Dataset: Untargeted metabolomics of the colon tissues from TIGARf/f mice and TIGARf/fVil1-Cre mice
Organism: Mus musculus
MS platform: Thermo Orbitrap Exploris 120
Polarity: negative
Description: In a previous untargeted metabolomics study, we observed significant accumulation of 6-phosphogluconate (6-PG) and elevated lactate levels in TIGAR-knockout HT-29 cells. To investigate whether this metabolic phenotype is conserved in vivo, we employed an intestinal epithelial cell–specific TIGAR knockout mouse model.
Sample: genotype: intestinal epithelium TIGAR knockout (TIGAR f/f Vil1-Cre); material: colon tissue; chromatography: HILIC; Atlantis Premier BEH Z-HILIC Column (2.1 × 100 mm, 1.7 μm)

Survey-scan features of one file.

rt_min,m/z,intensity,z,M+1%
3.18,89.0244,2.2e7,-,-
3.18,114.0561,2.5e7,1,6
3.20,114.0561,2.3e7,-,-
3.21,89.0244,2.1e7,-,-
3.22,165.0339,3.8e6,1,5
3.23,189.0405,1.3e7,1,8
3.24,201.0255,4.6e6,1,13
3.25,89.0244,2.2e7,-,-
3.26,180.0666,1.4e7,-,-
3.31,134.8947,1.6e7,-,-
3.32,162.0772,4.9e6,-,-
3.33,163.8403,6.3e6,-,-
3.33,165.8373,6.2e6,-,-
3.33,92.9280,5.1e6,-,-
3.34,80.9652,5.1e6,-,-
3.35,89.0244,2.5e7,-,-
3.35,217.0828,9.2e6,-,-
3.36,181.0718,9.2e7,1,7
3.36,371.1361,1.9e7,1,14
3.36,165.8373,9.2e6,-,-
3.36,80.9652,9.1e6,-,-
3.36,370.1397,5.2e6,-,-
3.37,89.0244,3.5e7,-,-
3.37,220.0488,6.3e6,-,-
3.38,165.8373,1.1e7,-,-
3.39,217.0484,2.7e8,1,7
3.39,285.0455,1.2e7,1,4
3.39,207.0682,7.3e6,1,9
3.39,114.0561,4.9e6,-,-
3.39,197.8079,4.1e6,-,-
3.39,129.0193,4.6e6,1,10
3.40,80.9652,6.8e6,-,-
3.40,352.1414,5.9e6,1,12
3.40,128.8922,5.1e6,-,-
3.40,130.8892,5.0e6,-,-
3.40,136.8917,4.8e6,-,-
3.40,254.0340,6.5e6,1,11
3.40,202.0788,6.2e6,1,14
3.40,167.8344,5.8e6,-,-
3.40,279.0893,4.0e6,1,15
3.40,100.0768,2.3e7,1,6
3.41,163.0805,3.8e7,1,3
3.41,98.0611,5.7e6,1,7
3.41,162.0771,5.8e8,1,0
3.41,100.0768,2.5e7,1,6
3.41,165.8373,1.9e7,-,-
3.41,266.0509,1.2e7,1,8
3.41,188.0735,9.4e6,1,6
3.41,114.0561,7.4e6,1,7
3.41,160.8420,4.7e6,-,-
3.41,162.8391,4.5e6,-,-
3.41,283.1412,3.8e6,1,16
3.42,215.0328,2.3e7,1,7
3.42,144.0666,1.7e7,1,8
3.42,163.8403,1.7e7,-,-
3.42,239.0772,1.1e7,1,10
3.42,302.0552,5.2e6,1,14
3.42,129.0194,5.1e6,-,-
3.42,184.0465,4.3e6,1,10
3.42,191.0197,3.9e6,-,-
3.42,119.0350,3.8e6,1,5
3.42,128.0353,7.2e7,1,6
3.42,89.0244,4.1e7,1,4
3.42,275.0539,2.0e7,-,-
3.42,188.0736,7.8e6,1,7
3.42,92.9280,6.9e6,-,-
3.42,277.0510,6.9e6,-,-
3.42,167.8344,6.3e6,-,-
3.43,361.0901,4.8e6,-,-
3.44,217.0830,2.0e7,1,9
3.44,163.8403,1.4e7,-,-
3.44,116.0353,5.8e6,-,-
3.44,94.9251,5.7e6,-,-
3.44,149.0455,5.2e6,1,5
3.44,220.0232,3.9e6,-,-
3.44,92.9280,8.4e6,-,-
3.45,146.0459,1.5e7,-,-
3.45,94.9251,5.3e6,-,-
3.45,89.0244,4.1e7,-,-
3.45,149.0456,3.9e6,-,-
3.46,130.8893,1.1e7,-,-
3.47,89.0244,3.5e7,-,-
3.47,132.8864,4.0e6,-,-
3.48,89.0244,3.6e7,-,-
3.49,130.8893,1.3e7,1,12
3.49,128.8922,1.1e7,1,13
3.49,165.8373,6.5e6,-,-
3.50,89.0244,3.9e7,-,-
3.50,80.9652,5.7e6,-,-
3.51,128.0354,2.3e7,-,-
3.51,163.8403,6.3e6,-,-
3.52,165.8373,7.2e6,-,-
3.52,155.9111,9.4e6,-,-
3.53,89.0244,4.1e7,-,-
3.53,92.9280,7.8e6,-,-
3.53,162.8424,4.2e6,-,-
3.54,165.8373,1.1e7,-,-
3.54,155.9111,1.0e7,1,17
3.54,149.0455,4.2e6,-,-
3.54,146.0459,1.0e7,1,7
